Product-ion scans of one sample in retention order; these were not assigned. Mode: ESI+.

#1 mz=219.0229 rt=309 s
* 70.067[100]
* 71.071[4]
* 72.083[15]
* 84.047[6]
* 84.083[10]
* 86.099[16]
* 98.063[7]
* 98.978[13]
* 107.052[6]
* 110.074[5]
* 120.084[5]
* 124.115[3]
* 129.105[7]
* 132.961[6]
* 136.065[4]
* 136.079[27]
* 155.085[5]
* 158.063[12]
* 169.137[6]
* 181.101[13]
* 197.133[29]
* 216.106[3]

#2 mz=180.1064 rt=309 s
* 69.072[4]
* 70.067[86]
* 72.083[20]
* 84.047[5]
* 84.083[10]
* 86.099[20]
* 98.062[4]
* 98.978[100]
* 101.011[4]
* 116.989[11]
* 120.083[4]
* 129.105[7]
* 132.961[16]
* 136.078[22]
* 149.026[5]
* 155.085[7]
* 158.063[14]
* 159.000[8]
* 163.021[6]
* 169.137[7]
* 171.116[10]
* 173.964[5]

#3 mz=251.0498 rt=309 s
* 70.067[100]
* 71.071[4]
* 72.083[5]
* 84.047[7]
* 84.083[13]
* 86.099[18]
* 98.063[7]
* 102.094[4]
* 107.052[10]
* 110.074[7]
* 116.073[3]
* 120.084[5]
* 129.105[8]
* 130.068[4]
* 136.079[32]
* 137.082[3]
* 147.116[2]
* 155.085[6]
* 158.064[12]
* 181.101[9]
* 216.106[2]
* 244.134[3]

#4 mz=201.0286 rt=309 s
* 70.067[100]
* 71.071[4]
* 72.083[19]
* 84.047[6]
* 84.083[11]
* 86.099[23]
* 98.062[6]
* 98.978[41]
* 107.052[5]
* 110.074[5]
* 116.988[5]
* 120.083[5]
* 129.105[7]
* 132.961[12]
* 136.078[27]
* 155.085[6]
* 158.063[13]
* 163.021[4]
* 169.137[8]
* 171.116[7]
* 181.101[18]
* 197.132[40]

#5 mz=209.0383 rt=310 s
* 70.067[100]
* 71.071[4]
* 72.083[16]
* 84.047[6]
* 84.083[11]
* 86.099[17]
* 98.062[7]
* 98.978[30]
* 107.052[6]
* 110.074[6]
* 120.083[6]
* 129.105[7]
* 130.068[4]
* 132.961[11]
* 136.078[31]
* 155.085[7]
* 158.063[17]
* 163.021[4]
* 169.137[10]
* 181.101[19]
* 197.132[45]
* 198.136[5]

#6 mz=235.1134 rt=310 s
* 70.067[100]
* 71.071[4]
* 72.083[13]
* 84.047[6]
* 84.083[10]
* 86.099[16]
* 98.063[7]
* 98.978[4]
* 102.094[3]
* 107.052[8]
* 110.074[7]
* 120.084[6]
* 124.115[3]
* 129.105[8]
* 130.068[4]
* 136.079[33]
* 155.085[7]
* 158.063[14]
* 169.137[6]
* 181.101[13]
* 197.133[23]
* 216.106[4]

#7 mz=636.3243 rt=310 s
* 56.052[6]
* 70.068[100]
* 72.083[7]
* 84.047[5]
* 84.083[19]
* 86.099[14]
* 104.056[14]
* 110.074[35]
* 129.106[22]
* 136.065[6]
* 136.079[6]
* 147.080[9]
* 169.138[5]
* 183.154[6]
* 185.097[6]
* 197.133[5]
* 203.108[6]
* 229.160[28]
* 244.135[32]
* 244.171[10]
* 283.112[6]
* 317.088[6]

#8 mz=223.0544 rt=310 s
* 70.067[100]
* 71.071[4]
* 72.083[14]
* 84.047[6]
* 84.083[10]
* 86.099[17]
* 98.062[8]
* 98.978[11]
* 107.052[8]
* 110.074[6]
* 120.083[6]
* 129.105[8]
* 130.068[4]
* 132.961[7]
* 136.078[35]
* 155.085[8]
* 158.063[17]
* 169.137[7]
* 181.101[14]
* 197.132[31]
* 198.136[4]
* 216.106[6]

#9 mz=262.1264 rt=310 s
* 70.067[100]
* 71.071[4]
* 72.083[5]
* 84.047[7]
* 84.083[13]
* 86.099[17]
* 98.063[8]
* 102.094[4]
* 107.052[13]
* 110.074[10]
* 116.073[4]
* 120.084[7]
* 125.074[4]
* 129.105[10]
* 136.079[42]
* 137.082[4]
* 155.085[8]
* 181.101[14]
* 229.159[4]
* 233.133[4]
* 244.134[5]
* 244.170[3]

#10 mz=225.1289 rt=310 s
* 70.067[100]
* 71.071[4]
* 72.083[15]
* 84.047[6]
* 84.083[10]
* 86.099[17]
* 98.063[7]
* 98.978[9]
* 107.052[6]
* 110.074[5]
* 120.083[5]
* 129.105[7]
* 130.068[3]
* 132.961[6]
* 136.079[31]
* 155.085[7]
* 158.063[14]
* 169.137[7]
* 181.101[12]
* 197.133[29]
* 198.136[4]
* 216.106[4]

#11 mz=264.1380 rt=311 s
* 70.067[100]
* 71.071[4]
* 72.083[5]
* 84.047[7]
* 84.083[12]
* 86.099[16]
* 98.063[8]
* 102.094[4]
* 107.052[13]
* 110.074[10]
* 116.073[4]
* 120.084[7]
* 125.074[4]
* 129.105[10]
* 136.079[42]
* 137.082[4]
* 155.085[9]
* 181.101[12]
* 229.159[4]
* 244.134[4]
* 261.129[36]
* 262.132[5]

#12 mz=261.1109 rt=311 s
* 70.067[100]
* 71.071[4]
* 72.083[5]
* 84.047[7]
* 84.083[12]
* 86.099[17]
* 98.063[7]
* 102.094[4]
* 107.052[13]
* 110.074[12]
* 116.074[4]
* 120.084[7]
* 125.074[4]
* 129.105[11]
* 136.079[47]
* 155.085[9]
* 181.101[18]
* 217.139[4]
* 229.160[6]
* 233.134[5]
* 244.135[7]
* 244.171[5]

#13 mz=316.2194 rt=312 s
* 70.067[100]
* 72.083[14]
* 84.047[14]
* 84.083[28]
* 86.099[35]
* 98.978[5]
* 101.074[6]
* 102.094[15]
* 110.074[39]
* 115.089[5]
* 116.074[10]
* 120.084[9]
* 129.105[27]
* 130.053[5]
* 136.079[7]
* 147.080[9]
* 227.108[5]
* 229.160[15]
* 244.135[16]
* 244.171[7]
* 261.129[8]
* 316.219[5]

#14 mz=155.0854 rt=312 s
* 70.067[36]
* 72.083[9]
* 84.047[2]
* 84.083[4]
* 86.099[8]
* 98.978[100]
* 99.981[2]
* 101.011[4]
* 102.971[2]
* 104.966[2]
* 116.989[11]
* 120.083[2]
* 129.105[3]
* 130.068[2]
* 132.961[11]
* 136.079[11]
* 144.084[2]
* 146.063[3]
* 149.026[3]
* 155.085[6]

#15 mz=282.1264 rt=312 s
* 70.067[100]
* 71.071[4]
* 72.083[5]
* 84.047[5]
* 84.083[12]
* 86.099[12]
* 98.063[9]
* 102.094[4]
* 107.052[14]
* 110.074[8]
* 116.073[3]
* 120.084[4]
* 129.105[7]
* 136.079[40]
* 137.082[3]
* 154.077[3]
* 155.085[7]
* 229.159[2]
* 233.133[2]
* 244.134[2]
* 261.129[24]
* 262.132[3]

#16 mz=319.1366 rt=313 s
* 70.067[100]
* 71.071[4]
* 72.083[14]
* 84.047[14]
* 84.083[28]
* 86.099[34]
* 98.978[5]
* 101.074[5]
* 102.094[14]
* 110.074[39]
* 115.090[4]
* 116.074[10]
* 120.084[8]
* 129.105[24]
* 130.053[5]
* 136.079[6]
* 147.080[8]
* 183.154[4]
* 229.160[13]
* 244.135[13]
* 244.171[6]
* 261.129[7]

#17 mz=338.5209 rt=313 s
* 70.067[100]
* 71.071[4]
* 72.083[13]
* 84.047[13]
* 84.083[29]
* 86.099[31]
* 98.978[5]
* 101.074[5]
* 102.094[15]
* 110.074[39]
* 115.090[5]
* 116.074[10]
* 120.084[7]
* 129.105[26]
* 130.053[5]
* 136.079[6]
* 147.080[7]
* 183.154[4]
* 229.160[17]
* 244.135[14]
* 244.171[7]
* 261.129[5]

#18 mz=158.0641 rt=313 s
* 70.067[40]
* 72.083[10]
* 84.047[3]
* 84.083[4]
* 86.099[10]
* 98.978[100]
* 99.981[2]
* 101.011[4]
* 102.971[2]
* 107.052[2]
* 114.950[2]
* 116.989[9]
* 120.083[2]
* 129.105[3]
* 130.068[2]
* 132.961[11]
* 136.079[11]
* 144.084[3]
* 146.063[3]
* 149.027[4]
* 155.085[7]
* 158.063[10]

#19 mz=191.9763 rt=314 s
* 70.067[100]
* 72.083[20]
* 84.047[6]
* 84.083[9]
* 86.099[21]
* 98.062[6]
* 98.978[83]
* 107.052[6]
* 110.074[5]
* 116.989[14]
* 120.083[6]
* 129.105[8]
* 130.068[6]
* 132.961[18]
* 136.078[34]
* 155.085[11]
* 158.063[28]
* 159.000[7]
* 163.021[8]
* 169.137[11]
* 181.101[31]
* 191.975[5]

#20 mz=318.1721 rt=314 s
* 70.067[100]
* 72.083[15]
* 84.047[14]
* 84.083[29]
* 86.099[35]
* 98.978[5]
* 101.074[5]
* 102.094[16]
* 110.074[39]
* 115.090[5]
* 116.074[12]
* 120.084[9]
* 129.105[26]
* 130.053[5]
* 136.079[7]
* 147.080[8]
* 183.154[5]
* 229.160[16]
* 244.135[15]
* 244.171[7]
* 261.129[8]
* 316.219[5]

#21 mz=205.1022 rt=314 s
* 70.067[100]
* 72.083[17]
* 84.047[6]
* 84.083[9]
* 86.099[19]
* 98.062[7]
* 98.978[35]
* 107.052[6]
* 110.074[5]
* 116.989[5]
* 120.083[6]
* 129.105[7]
* 130.068[5]
* 132.961[12]
* 136.078[37]
* 155.085[10]
* 158.063[25]
* 163.021[5]
* 169.137[9]
* 181.101[27]
* 197.132[44]
* 198.136[5]

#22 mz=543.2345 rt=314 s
* 70.068[100]
* 72.083[10]
* 84.047[5]
* 84.083[22]
* 86.099[14]
* 104.056[8]
* 110.074[29]
* 120.084[5]
* 129.105[24]
* 136.079[7]
* 147.080[6]
* 147.116[4]
* 183.154[7]
* 185.097[6]
* 203.108[4]
* 211.149[4]
* 217.139[5]
* 223.161[6]
* 229.160[32]
* 244.135[23]
* 244.171[13]
* 332.153[6]

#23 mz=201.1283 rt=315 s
* 70.067[100]
* 72.083[19]
* 84.047[6]
* 84.083[9]
* 86.099[20]
* 98.062[7]
* 98.978[46]
* 107.052[6]
* 116.989[7]
* 120.083[6]
* 129.105[7]
* 130.068[6]
* 132.961[15]
* 136.078[37]
* 155.085[11]
* 158.063[34]
* 163.021[5]
* 169.137[11]
* 181.101[32]
* 191.975[5]
* 197.132[56]
* 198.136[6]

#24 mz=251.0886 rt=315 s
* 70.067[100]
* 71.071[4]
* 72.083[6]
* 84.047[7]
* 84.083[11]
* 86.099[19]
* 98.063[8]
* 102.094[6]
* 107.052[12]
* 110.074[9]
* 116.073[5]
* 120.084[7]
* 129.105[9]
* 130.068[9]
* 136.079[48]
* 137.082[4]
* 155.085[9]
* 158.063[35]
* 159.066[4]
* 181.101[20]
* 216.106[8]
* 229.159[4]

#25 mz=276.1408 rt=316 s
* 70.067[100]
* 71.071[4]
* 72.083[6]
* 84.047[5]
* 84.083[12]
* 86.099[15]
* 98.063[10]
* 102.094[8]
* 107.052[16]
* 110.074[10]
* 116.073[6]
* 120.084[8]
* 129.105[10]
* 136.079[50]
* 137.082[4]
* 154.077[4]
* 155.085[9]
* 229.159[5]
* 233.133[4]
* 244.134[4]
* 261.129[38]
* 262.132[5]

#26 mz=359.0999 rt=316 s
* 70.067[100]
* 71.071[4]
* 72.083[14]
* 84.047[12]
* 84.083[30]
* 86.099[30]
* 98.978[5]
* 101.074[4]
* 102.094[17]
* 110.074[38]
* 115.090[4]
* 116.074[12]
* 120.084[7]
* 129.105[27]
* 136.079[6]
* 147.080[6]
* 183.153[4]
* 229.160[15]
* 244.135[11]
* 244.171[6]
* 261.129[5]
* 317.088[4]

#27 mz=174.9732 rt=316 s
* 70.067[60]
* 72.083[14]
* 84.047[4]
* 84.083[6]
* 86.099[13]
* 98.978[100]
* 101.011[5]
* 107.052[4]
* 116.073[4]
* 116.989[10]
* 120.083[4]
* 129.105[4]
* 130.068[5]
* 132.961[15]
* 136.078[18]
* 146.063[4]
* 149.026[4]
* 155.085[15]
* 158.063[30]
* 159.000[8]
* 163.021[6]
* 169.137[6]

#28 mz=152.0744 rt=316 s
* 70.067[31]
* 72.083[9]
* 84.047[2]
* 84.083[3]
* 86.099[7]
* 98.978[100]
* 99.981[2]
* 101.011[4]
* 102.971[2]
* 104.966[2]
* 107.052[3]
* 116.073[2]
* 116.989[9]
* 120.084[2]
* 129.105[3]
* 130.068[4]
* 132.961[10]
* 136.079[11]
* 144.084[2]
* 146.063[2]
* 149.027[3]

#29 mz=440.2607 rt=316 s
* 70.067[100]
* 71.071[4]
* 72.083[11]
* 84.047[12]
* 84.083[28]
* 86.099[22]
* 101.074[5]
* 110.074[45]
* 115.090[4]
* 116.074[4]
* 120.084[6]
* 129.105[24]
* 130.053[4]
* 136.079[6]
* 147.080[7]
* 147.116[4]
* 183.154[4]
* 229.160[20]
* 231.129[5]
* 244.135[15]
* 244.171[6]
* 332.152[3]

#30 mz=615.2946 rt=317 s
* 70.068[100]
* 72.083[8]
* 84.047[5]
* 84.083[17]
* 86.099[12]
* 104.056[7]
* 110.074[33]
* 129.106[17]
* 136.079[6]
* 147.080[5]
* 157.101[4]
* 183.154[6]
* 185.097[8]
* 211.149[4]
* 217.123[4]
* 223.161[10]
* 229.160[20]
* 244.135[21]
* 244.171[4]
* 251.156[6]
* 317.088[4]
* 332.153[8]

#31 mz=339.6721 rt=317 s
* 70.067[100]
* 72.083[15]
* 84.047[12]
* 84.083[31]
* 86.099[33]
* 98.978[6]
* 101.074[5]
* 102.094[23]
* 110.074[37]
* 116.074[15]
* 120.084[8]
* 123.120[5]
* 129.105[28]
* 136.079[8]
* 147.080[7]
* 183.154[5]
* 229.160[21]
* 244.135[13]
* 244.171[6]
* 261.129[6]
* 316.219[6]
* 317.088[5]

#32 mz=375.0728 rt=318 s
* 70.067[100]
* 71.071[4]
* 72.083[14]
* 84.047[11]
* 84.083[30]
* 86.099[29]
* 101.074[4]
* 110.074[40]
* 115.090[4]
* 116.074[14]
* 120.084[7]
* 129.105[27]
* 136.079[7]
* 147.080[6]
* 147.116[4]
* 183.154[5]
* 229.160[23]
* 244.135[14]
* 244.171[6]
* 261.129[4]
* 317.088[5]
* 359.099[4]

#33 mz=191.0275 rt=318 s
* 70.067[100]
* 72.083[23]
* 84.047[7]
* 84.083[9]
* 86.099[23]
* 98.062[7]
* 98.978[94]
* 107.052[5]
* 116.073[6]
* 116.989[8]
* 120.083[7]
* 129.105[6]
* 130.068[11]
* 132.961[17]
* 136.078[31]
* 155.085[16]
* 158.063[56]
* 159.000[6]
* 159.066[6]
* 163.021[6]
* 169.137[9]
* 181.101[33]

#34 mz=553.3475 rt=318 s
* 70.068[100]
* 72.083[9]
* 84.047[5]
* 84.083[20]
* 86.099[14]
* 104.056[6]
* 110.074[29]
* 120.084[4]
* 129.106[21]
* 136.079[8]
* 147.080[6]
* 183.154[7]
* 185.097[7]
* 203.108[5]
* 217.124[5]
* 217.139[4]
* 223.161[7]
* 229.160[29]
* 244.135[24]
* 244.171[8]
* 251.156[5]
* 332.153[8]

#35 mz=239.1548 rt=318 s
* 70.067[100]
* 72.083[7]
* 84.047[8]
* 84.083[10]
* 86.099[22]
* 98.062[8]
* 102.094[7]
* 107.052[12]
* 110.074[8]
* 116.073[8]
* 120.083[9]
* 129.105[10]
* 130.068[15]
* 132.961[5]
* 136.078[53]
* 155.085[12]
* 158.063[75]
* 159.066[8]
* 181.101[29]
* 216.106[24]
* 229.159[6]
* 233.133[5]

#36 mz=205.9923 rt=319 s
* 70.067[100]
* 72.083[20]
* 84.047[7]
* 84.083[8]
* 86.099[21]
* 98.062[8]
* 98.978[38]
* 107.052[6]
* 116.073[8]
* 120.084[8]
* 129.105[7]
* 130.068[11]
* 132.961[13]
* 136.079[40]
* 155.085[12]
* 158.063[64]
* 159.066[6]
* 163.022[5]
* 169.137[11]
* 181.101[43]
* 197.133[57]
* 198.136[6]

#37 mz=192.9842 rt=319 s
* 70.067[100]
* 72.083[23]
* 84.047[7]
* 84.083[8]
* 86.099[24]
* 98.062[7]
* 98.978[86]
* 107.052[5]
* 116.073[8]
* 116.989[10]
* 120.083[8]
* 129.105[7]
* 130.068[11]
* 132.961[18]
* 136.078[34]
* 155.085[12]
* 158.063[70]
* 159.000[7]
* 159.066[6]
* 163.021[8]
* 169.137[12]
* 181.101[43]

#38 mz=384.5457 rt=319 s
* 70.067[100]
* 71.071[4]
* 72.083[12]
* 84.047[12]
* 84.083[31]
* 86.099[27]
* 101.074[4]
* 110.074[44]
* 115.090[4]
* 116.074[22]
* 120.084[7]
* 129.105[29]
* 136.079[7]
* 147.080[6]
* 147.116[4]
* 156.080[4]
* 183.154[4]
* 229.160[20]
* 244.135[13]
* 244.171[6]
* 261.129[4]
* 317.088[6]

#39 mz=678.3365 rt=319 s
* 70.068[100]
* 71.071[5]
* 72.083[9]
* 84.047[5]
* 84.083[19]
* 86.099[13]
* 110.074[37]
* 129.106[22]
* 136.079[5]
* 147.080[8]
* 169.138[5]
* 178.138[5]
* 183.154[5]
* 185.097[5]
* 223.161[8]
* 244.135[29]
* 244.171[5]
* 247.117[14]
* 251.156[4]
* 264.138[5]
* 283.112[5]
* 332.153[7]

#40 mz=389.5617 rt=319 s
* 70.067[100]
* 71.071[4]
* 72.083[12]
* 84.047[12]
* 84.083[30]
* 86.099[26]
* 101.074[4]
* 110.074[44]
* 115.090[4]
* 116.074[19]
* 120.084[6]
* 129.105[29]
* 136.079[7]
* 147.080[6]
* 147.116[4]
* 156.080[4]
* 183.154[4]
* 229.160[19]
* 244.135[13]
* 244.171[5]
* 261.129[4]
* 317.088[5]

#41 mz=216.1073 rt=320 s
* 70.067[100]
* 72.083[20]
* 84.047[6]
* 84.083[8]
* 86.099[22]
* 98.063[8]
* 98.978[15]
* 107.052[8]
* 116.074[11]
* 120.084[10]
* 129.105[8]
* 130.068[10]
* 132.961[10]
* 136.079[41]
* 155.085[9]
* 158.064[57]
* 169.137[13]
* 181.101[48]
* 191.976[6]
* 197.133[72]
* 198.137[8]
* 216.107[23]

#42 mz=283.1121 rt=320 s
* 70.067[100]
* 71.071[5]
* 72.083[7]
* 84.047[6]
* 84.083[12]
* 86.099[16]
* 98.063[10]
* 102.094[10]
* 107.052[18]
* 110.074[11]
* 116.073[10]
* 120.084[7]
* 129.105[11]
* 136.079[52]
* 137.082[5]
* 154.077[4]
* 155.085[10]
* 229.159[5]
* 233.133[3]
* 244.134[4]
* 261.129[34]
* 262.132[5]

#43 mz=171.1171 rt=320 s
* 62.062[3]
* 70.067[54]
* 72.083[14]
* 84.047[4]
* 84.083[4]
* 86.099[14]
* 98.978[100]
* 101.011[5]
* 116.073[5]
* 116.989[9]
* 120.083[5]
* 129.105[4]
* 130.068[4]
* 132.961[14]
* 136.078[18]
* 144.084[4]
* 149.026[4]
* 155.085[6]
* 158.063[23]
* 159.000[9]
* 163.021[5]
* 169.137[6]

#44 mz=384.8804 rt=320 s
* 70.067[100]
* 71.071[4]
* 72.083[11]
* 84.047[11]
* 84.083[30]
* 86.099[25]
* 101.074[4]
* 110.074[40]
* 115.090[4]
* 116.074[22]
* 120.084[6]
* 129.105[30]
* 136.079[7]
* 147.080[5]
* 147.116[4]
* 156.080[4]
* 183.153[4]
* 229.160[19]
* 244.135[14]
* 244.171[6]
* 261.129[4]
* 317.088[5]

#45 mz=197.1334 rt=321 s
* 70.067[95]
* 72.083[22]
* 84.047[6]
* 84.083[7]
* 86.099[25]
* 98.063[8]
* 98.978[54]
* 116.073[10]
* 116.989[16]
* 120.084[11]
* 129.105[8]
* 130.068[7]
* 132.961[18]
* 136.079[38]
* 150.972[6]
* 155.085[9]
* 158.064[42]
* 163.022[8]
* 169.137[17]
* 181.101[64]
* 191.976[10]
* 197.133[100]

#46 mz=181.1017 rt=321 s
* 70.067[60]
* 72.083[15]
* 84.047[4]
* 84.083[5]
* 86.099[16]
* 98.978[100]
* 116.073[6]
* 116.989[13]
* 120.083[6]
* 129.105[4]
* 130.068[4]
* 132.961[14]
* 136.078[20]
* 149.026[5]
* 155.085[6]
* 158.063[21]
* 159.000[9]
* 163.021[6]
* 169.137[7]
* 171.116[4]
* 173.965[4]
* 181.101[32]

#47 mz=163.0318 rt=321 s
* 62.062[3]
* 70.067[37]
* 72.083[11]
* 84.047[3]
* 84.083[3]
* 86.099[12]
* 98.978[100]
* 101.011[5]
* 102.971[3]
* 116.073[4]
* 116.989[10]
* 120.083[4]
* 129.105[3]
* 130.068[3]
* 132.961[14]
* 136.079[14]
* 144.084[3]
* 146.063[3]
* 149.027[4]
* 155.085[5]
* 158.063[14]
* 159.000[12]

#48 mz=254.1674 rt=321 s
* 70.067[100]
* 71.071[4]
* 72.083[7]
* 84.047[9]
* 84.083[11]
* 86.099[24]
* 98.063[9]
* 102.094[12]
* 107.052[13]
* 110.074[9]
* 116.073[11]
* 120.084[14]
* 125.074[6]
* 129.105[10]
* 130.068[8]
* 136.079[50]
* 137.082[4]
* 155.085[8]
* 158.063[28]
* 181.101[25]
* 216.106[6]
* 229.159[5]

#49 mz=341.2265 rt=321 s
* 56.052[5]
* 70.067[100]
* 71.071[4]
* 72.083[15]
* 84.047[10]
* 84.083[29]
* 86.099[30]
* 98.978[5]
* 101.074[4]
* 102.094[32]
* 110.074[31]
* 116.074[19]
* 120.084[8]
* 123.120[7]
* 129.105[27]
* 136.079[8]
* 147.080[6]
* 183.153[4]
* 229.160[19]
* 244.135[12]
* 244.171[5]
* 316.219[8]

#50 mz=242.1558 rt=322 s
* 70.067[100]
* 72.083[7]
* 84.047[9]
* 84.083[11]
* 86.099[27]
* 98.062[8]
* 102.094[11]
* 107.052[12]
* 110.074[8]
* 116.073[10]
* 120.083[16]
* 125.074[5]
* 129.105[10]
* 130.068[8]
* 136.079[53]
* 137.082[5]
* 155.085[10]
* 158.063[29]
* 181.101[35]
* 197.133[6]
* 216.106[8]
* 229.159[6]

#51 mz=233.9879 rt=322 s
* 70.067[100]
* 72.083[17]
* 84.047[8]
* 84.083[8]
* 86.099[22]
* 98.062[9]
* 98.978[6]
* 102.094[11]
* 107.052[9]
* 110.074[7]
* 116.073[8]
* 120.083[12]
* 129.105[7]
* 130.068[5]
* 136.078[38]
* 155.085[8]
* 158.063[23]
* 169.137[8]
* 181.101[32]
* 197.132[32]
* 216.106[7]
* 229.159[4]

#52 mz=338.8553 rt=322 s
* 56.052[5]
* 70.067[100]
* 71.071[4]
* 72.083[15]
* 84.047[10]
* 84.083[29]
* 86.099[31]
* 98.978[5]
* 101.074[4]
* 102.094[29]
* 110.074[24]
* 116.074[14]
* 120.084[6]
* 123.120[6]
* 129.105[22]
* 136.079[7]
* 147.080[5]
* 183.154[4]
* 229.160[13]
* 244.135[8]
* 244.171[4]
* 316.219[6]

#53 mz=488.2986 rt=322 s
* 70.067[100]
* 72.083[9]
* 84.047[8]
* 84.083[28]
* 86.099[21]
* 101.074[5]
* 104.056[6]
* 110.074[30]
* 120.084[5]
* 129.105[29]
* 136.079[9]
* 147.080[8]
* 183.154[6]
* 203.107[5]
* 211.149[5]
* 217.123[6]
* 229.160[36]
* 230.164[4]
* 235.088[5]
* 244.135[28]
* 244.171[5]
* 247.117[7]

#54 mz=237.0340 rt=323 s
* 70.067[100]
* 71.071[5]
* 72.083[14]
* 84.047[9]
* 84.083[9]
* 86.099[25]
* 98.063[8]
* 98.978[5]
* 102.094[10]
* 107.052[9]
* 110.074[6]
* 116.073[7]
* 120.084[13]
* 129.105[8]
* 130.068[5]
* 136.079[41]
* 155.085[8]
* 158.063[16]
* 169.137[5]
* 181.101[31]
* 197.133[20]
* 229.159[5]

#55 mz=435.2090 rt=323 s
* 56.052[4]
* 70.067[100]
* 71.071[4]
* 72.083[12]
* 84.047[12]
* 84.083[30]
* 86.099[25]
* 101.074[6]
* 104.056[5]
* 110.074[36]
* 115.090[4]
* 116.074[5]
* 120.084[6]
* 129.105[29]
* 130.053[4]
* 136.079[9]
* 147.080[7]
* 183.154[5]
* 217.123[5]
* 229.160[24]
* 244.135[20]
* 244.171[4]

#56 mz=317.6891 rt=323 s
* 56.052[5]
* 70.067[100]
* 72.083[15]
* 84.047[12]
* 84.083[28]
* 86.099[34]
* 98.978[7]
* 101.074[5]
* 102.094[39]
* 104.056[5]
* 110.074[26]
* 116.074[14]
* 120.084[12]
* 123.120[9]
* 129.105[26]
* 136.079[9]
* 147.080[7]
* 183.153[5]
* 229.160[18]
* 244.135[15]
* 244.171[6]
* 261.129[6]

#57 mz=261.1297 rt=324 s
* 70.068[100]
* 72.083[8]
* 84.047[10]
* 84.083[11]
* 86.099[28]
* 98.063[9]
* 102.094[16]
* 107.052[14]
* 110.074[10]
* 116.074[7]
* 120.084[13]
* 125.074[7]
* 129.106[12]
* 136.079[56]
* 155.085[10]
* 181.102[42]
* 197.133[7]
* 229.160[12]
* 233.134[5]
* 244.135[10]
* 245.098[5]
* 261.130[66]

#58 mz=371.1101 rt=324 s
* 56.052[5]
* 70.067[100]
* 71.071[4]
* 72.083[13]
* 84.047[11]
* 84.083[29]
* 86.099[28]
* 101.074[5]
* 102.094[11]
* 104.056[5]
* 110.074[30]
* 116.074[11]
* 120.084[8]
* 129.105[26]
* 136.079[8]
* 147.080[7]
* 147.116[4]
* 183.154[5]
* 229.160[22]
* 244.135[16]
* 244.171[5]
* 317.088[4]

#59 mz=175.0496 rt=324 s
* 62.062[5]
* 70.067[57]
* 72.083[16]
* 84.047[5]
* 84.083[4]
* 86.099[20]
* 98.978[100]
* 101.011[5]
* 102.094[4]
* 116.073[4]
* 116.988[10]
* 120.083[4]
* 129.105[3]
* 132.961[13]
* 136.078[15]
* 149.026[4]
* 155.085[3]
* 158.063[7]
* 159.000[8]
* 163.021[5]
* 169.137[5]
* 171.116[5]

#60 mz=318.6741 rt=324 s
* 56.052[6]
* 70.067[100]
* 72.083[16]
* 84.047[12]
* 84.083[28]
* 86.099[34]
* 98.978[6]
* 101.074[5]
* 102.094[38]
* 104.056[5]
* 110.074[24]
* 116.074[11]
* 120.084[11]
* 123.120[8]
* 129.105[25]
* 136.079[9]
* 147.080[6]
* 229.160[15]
* 244.135[13]
* 244.171[5]
* 261.129[5]
* 316.219[10]

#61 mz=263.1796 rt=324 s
* 70.067[100]
* 71.071[4]
* 72.083[8]
* 84.047[11]
* 84.083[11]
* 86.099[28]
* 98.063[9]
* 102.094[16]
* 107.052[14]
* 110.074[8]
* 116.073[6]
* 120.084[10]
* 125.074[5]
* 129.105[10]
* 136.079[46]
* 137.082[4]
* 155.085[8]
* 181.101[18]
* 197.133[3]
* 229.159[5]
* 244.134[4]
* 261.129[32]

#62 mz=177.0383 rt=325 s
* 62.062[4]
* 70.067[51]
* 72.083[15]
* 84.047[5]
* 86.099[17]
* 98.978[100]
* 101.011[4]
* 102.094[5]
* 116.073[4]
* 116.989[12]
* 120.084[5]
* 129.105[4]
* 132.961[16]
* 136.079[19]
* 144.084[4]
* 149.027[4]
* 155.085[4]
* 158.063[7]
* 159.000[10]
* 163.022[7]
* 169.137[8]
* 173.965[5]

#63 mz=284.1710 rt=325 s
* 70.067[100]
* 71.071[4]
* 72.083[8]
* 84.047[7]
* 84.083[13]
* 86.099[20]
* 91.057[4]
* 98.063[10]
* 102.094[20]
* 107.052[16]
* 110.074[9]
* 116.074[6]
* 120.084[8]
* 123.120[4]
* 129.105[10]
* 136.079[43]
* 137.082[4]
* 155.085[7]
* 229.160[4]
* 244.134[4]
* 261.129[20]
* 262.132[3]

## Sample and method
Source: Buttiauxella noackiae
Instrument: Q Exactive
Preparation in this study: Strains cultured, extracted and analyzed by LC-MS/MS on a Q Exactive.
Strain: NSW 11
Title: Tiny Earth JGI strains Batch 1
